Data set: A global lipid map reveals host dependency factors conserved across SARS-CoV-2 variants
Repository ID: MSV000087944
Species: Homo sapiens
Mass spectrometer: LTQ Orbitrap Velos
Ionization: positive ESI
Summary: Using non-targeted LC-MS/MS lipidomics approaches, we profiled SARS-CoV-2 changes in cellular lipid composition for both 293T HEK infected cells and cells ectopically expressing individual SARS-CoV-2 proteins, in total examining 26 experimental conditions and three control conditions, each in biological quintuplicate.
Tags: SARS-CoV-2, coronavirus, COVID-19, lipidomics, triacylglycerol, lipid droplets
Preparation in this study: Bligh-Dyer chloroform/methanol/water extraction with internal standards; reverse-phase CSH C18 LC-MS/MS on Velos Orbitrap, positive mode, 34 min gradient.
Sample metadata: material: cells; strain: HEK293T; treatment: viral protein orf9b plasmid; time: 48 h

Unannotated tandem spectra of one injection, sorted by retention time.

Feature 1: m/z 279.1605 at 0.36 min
* Masse 133.0318 Int. 11
* Masse 147.1279 Int. 2
* Masse 149.1355 Int. 30
* Masse 179.1995 Int. 15
* Masse 197.0078 Int. 5
* Masse 201.1876 Int. 7
* Masse 205.0945 Int. 100
* Masse 221.1058 Int. 49
* Masse 229.2112 Int. 9
* Masse 249.2362 Int. 4
* Masse 261.3024 Int. 70

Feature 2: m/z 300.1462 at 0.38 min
* Masse 106.1128 Int. 2
* Masse 111.1118 Int. 7
* Masse 125.1035 Int. 20
* Masse 151.1917 Int. 20
* Masse 204.1261 Int. 6
* Masse 215.0404 Int. 6
* Masse 240.3041 Int. 14
* Masse 243.1395 Int. 10
* Masse 265.2108 Int. 6
* Masse 268.3299 Int. 100
* Masse 281.2530 Int. 6
* Masse 283.2382 Int. 90

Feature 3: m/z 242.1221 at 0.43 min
* Masse 81.0497 Int. 27
* Masse 196.1557 Int. 23
* Masse 206.1625 Int. 23
* Masse 207.0779 Int. 39
* Masse 224.1355 Int. 100

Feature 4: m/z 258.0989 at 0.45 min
* Masse 153.8784 Int. 1
* Masse 163.0169 Int. 2
* Masse 165.8333 Int. 2
* Masse 192.0572 Int. 2
* Masse 258.0972 Int. 100

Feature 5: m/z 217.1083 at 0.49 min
* Masse 59.0753 Int. 7
* Masse 125.1038 Int. 20
* Masse 155.1268 Int. 88
* Masse 157.9506 Int. 7
* Masse 159.0711 Int. 9
* Masse 173.1370 Int. 78
* Masse 199.1530 Int. 100

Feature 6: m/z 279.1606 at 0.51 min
* Masse 96.9503 Int. 43
* Masse 114.0479 Int. 38
* Masse 143.1607 Int. 39
* Masse 166.1745 Int. 43
* Masse 220.9721 Int. 100
* Masse 269.2346 Int. 41
* Masse 274.8915 Int. 42

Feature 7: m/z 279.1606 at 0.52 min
* Masse 79.0153 Int. 7
* Masse 137.0865 Int. 18
* Masse 139.0916 Int. 17
* Masse 141.0811 Int. 8
* Masse 149.0859 Int. 32
* Masse 151.1128 Int. 15
* Masse 153.1824 Int. 15
* Masse 162.7961 Int. 24
* Masse 205.2411 Int. 100
* Masse 208.2363 Int. 33
* Masse 219.1771 Int. 16
* Masse 221.1026 Int. 30
* Masse 233.2058 Int. 27
* Masse 262.2617 Int. 16

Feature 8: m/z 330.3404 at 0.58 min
* Masse 128.9551 Int. 1
* Masse 132.1516 Int. 1
* Masse 235.7896 Int. 1
* Masse 250.2168 Int. 1
* Masse 330.3381 Int. 100

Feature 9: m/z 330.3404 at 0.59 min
* Masse 99.0334 Int. 9
* Masse 129.0386 Int. 23
* Masse 174.9238 Int. 20
* Masse 177.9851 Int. 13
* Masse 180.9227 Int. 15
* Masse 238.1677 Int. 15
* Masse 248.0711 Int. 20
* Masse 253.1160 Int. 30
* Masse 263.1141 Int. 21
* Masse 266.2360 Int. 17
* Masse 269.3087 Int. 100
* Masse 295.2864 Int. 12
* Masse 312.1852 Int. 40
* Masse 313.1331 Int. 16

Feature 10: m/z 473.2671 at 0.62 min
* Masse 117.9762 Int. 17
* Masse 299.2349 Int. 17
* Masse 322.9977 Int. 22
* Masse 331.3416 Int. 28
* Masse 332.4138 Int. 17
* Masse 361.4198 Int. 18
* Masse 388.1379 Int. 38
* Masse 388.9029 Int. 21
* Masse 391.0220 Int. 21
* Masse 405.1136 Int. 19
* Masse 413.1695 Int. 39
* Masse 415.0883 Int. 100
* Masse 416.0023 Int. 16
* Masse 455.4142 Int. 94

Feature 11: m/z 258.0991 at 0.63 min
* Masse 118.1016 Int. 2
* Masse 183.1406 Int. 2
* Masse 220.1492 Int. 2
* Masse 251.2798 Int. 2
* Masse 258.0970 Int. 100

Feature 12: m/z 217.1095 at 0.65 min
* Masse 131.8347 Int. 5
* Masse 143.0880 Int. 3
* Masse 155.2024 Int. 94
* Masse 173.1409 Int. 72
* Masse 199.0444 Int. 100
